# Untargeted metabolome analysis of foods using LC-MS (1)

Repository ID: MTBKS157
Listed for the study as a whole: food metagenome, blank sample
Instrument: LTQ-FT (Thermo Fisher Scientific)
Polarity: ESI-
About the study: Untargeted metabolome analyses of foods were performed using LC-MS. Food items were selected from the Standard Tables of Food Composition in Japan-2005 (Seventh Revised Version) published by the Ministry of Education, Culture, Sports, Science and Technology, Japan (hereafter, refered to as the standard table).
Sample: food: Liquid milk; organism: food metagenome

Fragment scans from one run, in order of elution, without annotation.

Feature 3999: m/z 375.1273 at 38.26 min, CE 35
[241.084,6], [255.079,55], [256.087,100]

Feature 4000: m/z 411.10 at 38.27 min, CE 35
[255.078,7], [375.249,100]

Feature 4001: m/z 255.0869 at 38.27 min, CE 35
[212.049,100], [213.133,41], [240.071,31], [241.156,12]

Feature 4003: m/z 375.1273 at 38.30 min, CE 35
[255.102,53], [256.092,100]

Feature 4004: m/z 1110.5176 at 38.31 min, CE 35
[339.389,7], [436.234,6], [454.504,6], [582.426,5], [679.423,15], [697.499,14], [752.499,5], [849.561,71], [977.513,7], [995.504,22], [1074.482,4], [1075.659,6], [1091.888,5], [1092.531,100], [1093.528,45]

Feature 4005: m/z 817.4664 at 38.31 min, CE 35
[656.582,24], [700.533,20], [773.523,100], [799.568,4]

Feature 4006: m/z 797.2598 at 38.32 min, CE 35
[270.138,46], [383.253,27], [501.153,45], [554.801,25], [668.475,22], [690.579,29], [701.462,19], [738.284,28], [777.380,18], [778.409,100], [779.041,37]

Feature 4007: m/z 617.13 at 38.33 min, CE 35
[240.191,71], [241.001,13], [307.207,50], [375.175,25], [471.168,19], [496.800,14], [513.222,30], [526.581,23], [527.220,43], [537.341,74], [555.560,28], [571.228,29], [572.034,100], [573.037,43], [584.561,53], [598.846,20], [599.547,17], [607.323,32]

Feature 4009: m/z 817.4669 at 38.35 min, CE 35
[656.543,27], [700.432,18], [773.529,100], [799.630,6]

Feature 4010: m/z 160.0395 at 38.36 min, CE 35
[131.851,11], [141.741,100]

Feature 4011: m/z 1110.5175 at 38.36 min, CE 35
[436.307,8], [582.510,5], [679.439,15], [697.424,8], [752.567,7], [849.476,70], [940.455,6], [977.559,5], [978.520,5], [995.539,14], [1048.415,5], [1074.639,8], [1075.489,9], [1092.486,100], [1093.622,36]

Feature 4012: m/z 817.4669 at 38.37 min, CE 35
[376.314,5], [656.559,23], [657.556,12], [700.406,19], [701.426,11], [773.546,100], [774.508,67]
